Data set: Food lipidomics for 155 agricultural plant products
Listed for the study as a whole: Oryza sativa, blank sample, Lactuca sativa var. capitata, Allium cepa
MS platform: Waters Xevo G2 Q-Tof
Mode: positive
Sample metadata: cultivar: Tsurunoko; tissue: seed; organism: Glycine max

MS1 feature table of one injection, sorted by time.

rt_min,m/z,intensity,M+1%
6.45,195.1229,5.8e2,-
6.49,883.7166,2.3e3,-
6.49,255.1570,7.3e2,-
6.51,782.5577,9.6e2,-
6.51,717.5206,7.7e2,-
6.51,151.0969,6.9e2,-
6.51,207.1568,6.5e2,-
6.51,185.1181,6.1e2,-
6.54,892.7176,1.6e3,43
6.54,968.7868,1.2e3,-
6.57,260.1508,5.6e2,-
6.57,1010.8051,5.5e2,-
6.60,1024.8060,2.1e3,-
6.60,978.7832,1.6e3,77
6.60,996.7960,8.6e2,-
6.60,998.7969,8.2e2,-
6.60,909.0537,8.0e2,-
6.60,992.8067,7.9e2,-
6.64,912.5315,1.8e3,88
6.64,983.8111,1.5e3,-
6.64,913.1228,1.4e3,-
6.64,870.7270,1.4e3,80
6.64,910.5998,1.3e3,-
6.64,913.9893,9.8e2,-
6.67,956.7895,2.1e3,-
6.67,894.7516,1.7e3,-
6.67,898.7161,1.2e3,-
6.67,1042.8456,1.2e3,47
6.67,913.9481,1.2e3,-
6.67,912.4760,9.7e2,-
6.67,982.8303,9.7e2,-
6.67,997.8127,7.2e2,-
6.67,269.2492,5.8e2,-
6.71,913.9057,1.4e3,-
6.71,251.1874,1.3e3,-
6.71,847.7020,1.2e3,-
6.71,960.8181,8.6e2,-
6.74,875.7430,1.3e3,-
6.74,848.7206,7.9e2,-
6.74,946.7968,7.7e2,-
6.74,213.1131,7.5e2,-
6.74,1051.8336,5.8e2,-
6.77,988.8202,1.1e3,-
6.77,1000.8175,8.0e2,-
6.77,692.5026,5.9e2,-
6.79,984.8142,2.1e3,60
6.79,716.5136,1.3e3,-
6.79,195.1282,6.6e2,-
6.82,959.8082,1.7e3,42
6.82,882.6858,9.1e2,-
6.82,1004.8483,8.7e2,-
6.82,371.3093,7.0e2,-
6.86,193.1464,9.1e2,-
6.86,972.8043,5.5e2,-
6.90,980.7875,2.0e3,-
6.90,982.7893,1.4e3,-
6.90,994.8241,1.4e3,-
6.90,1014.8462,1.1e3,-
6.93,917.7049,2.0e3,-
6.93,914.5241,1.4e3,-
6.93,597.4903,6.8e2,-
6.97,896.7796,1.2e3,-
6.97,981.8159,1.1e3,-
6.97,1030.8741,9.1e2,-
6.97,834.7219,8.2e2,-
6.97,912.9518,7.8e2,-
7.00,936.6976,1.5e3,-
7.00,876.7609,1.0e3,59
7.00,782.5534,8.5e2,38
7.00,970.7965,7.9e2,-
7.03,960.8180,2.0e3,79
7.03,427.3781,1.2e3,-
7.03,876.7482,9.4e2,-
7.03,171.1530,7.8e2,-
7.03,444.4011,7.6e2,-
7.03,721.6517,6.5e2,-
7.03,449.3324,6.1e2,-
7.06,899.7360,2.1e3,-
7.06,1006.8532,1.0e3,-
7.06,716.5361,7.8e2,-
7.09,986.8452,1.5e3,-
7.09,279.1613,1.3e3,-
7.09,103.1118,9.6e2,-
7.09,691.4968,8.1e2,-
7.11,906.7787,2.0e3,-
7.11,932.8345,1.8e3,-
7.11,870.7249,1.8e3,-
7.11,908.6613,1.4e3,-
7.11,869.7172,1.4e3,-
7.11,1031.8444,6.5e2,-
7.11,938.7105,6.1e2,-
7.14,1002.8330,2.2e3,39
7.14,866.7847,2.1e3,-
7.14,1016.8647,2.1e3,-
7.14,891.5593,7.4e2,-
7.14,890.5632,5.8e2,-
7.21,913.5073,2.2e3,-
7.21,1042.8620,2.2e3,82
7.21,983.8163,2.1e3,-
7.21,875.7425,1.5e3,-
